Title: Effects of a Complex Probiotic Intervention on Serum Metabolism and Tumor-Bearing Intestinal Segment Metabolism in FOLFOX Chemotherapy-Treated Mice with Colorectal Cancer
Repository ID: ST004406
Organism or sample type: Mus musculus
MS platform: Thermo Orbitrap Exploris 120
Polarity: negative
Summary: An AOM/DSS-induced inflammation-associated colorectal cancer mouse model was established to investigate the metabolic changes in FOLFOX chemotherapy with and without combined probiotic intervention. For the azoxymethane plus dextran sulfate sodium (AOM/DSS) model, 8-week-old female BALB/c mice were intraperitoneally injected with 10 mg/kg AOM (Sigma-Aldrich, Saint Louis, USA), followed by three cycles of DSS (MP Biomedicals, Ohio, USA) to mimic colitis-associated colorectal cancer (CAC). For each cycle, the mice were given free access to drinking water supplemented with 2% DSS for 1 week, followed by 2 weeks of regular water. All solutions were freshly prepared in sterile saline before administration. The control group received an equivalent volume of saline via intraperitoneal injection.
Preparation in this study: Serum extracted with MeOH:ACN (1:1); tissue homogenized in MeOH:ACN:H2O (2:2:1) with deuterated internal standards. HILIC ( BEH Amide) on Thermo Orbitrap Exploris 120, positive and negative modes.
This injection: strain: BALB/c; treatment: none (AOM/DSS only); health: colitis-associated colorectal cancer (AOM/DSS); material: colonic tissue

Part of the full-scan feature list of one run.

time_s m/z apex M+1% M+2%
116 741.391 4.9e5 - -
116 109.991 3.6e5 - -
116 543.303 3.3e5 - -
116 1028.468 2.9e5 - -
116 291.056 2.8e5 - -
116 533.197 2.5e5 - -
116 826.217 2.3e5 - -
116 555.303 2.3e5 - -
116 307.033 2.2e5 - -
116 277.023 2.0e5 - -
116 389.289 1.9e5 - -
116 306.251 1.8e5 - -
117 466.292 1.8e6 - -
117 379.085 1.3e6 13 -
117 540.329 1.3e6 26 -
117 273.127 1.1e6 - -
117 217.011 9.5e5 - -
117 557.134 8.0e5 - -
117 573.105 7.6e5 - -
117 570.339 7.6e5 - -
117 744.356 6.9e5 - -
117 734.371 6.1e5 - -
117 336.122 3.7e5 - -
117 492.344 3.1e5 - -
117 261.045 2.7e5 - -
117 254.033 2.5e5 - -
117 768.355 2.1e5 - -
117 469.104 2.0e5 - -
118 988.435 1.2e6 50 -
118 748.424 1.1e6 37 -
118 604.309 1.1e6 35 -
118 395.059 9.6e5 - -
118 293.113 6.8e5 - -
118 261.054 4.3e5 - -
118 715.376 3.8e5 - -
118 736.351 3.6e5 - -
118 564.364 3.2e5 - -
118 438.125 2.4e5 - -
118 526.313 2.0e6 30 -
118 543.339 8.0e5 - -
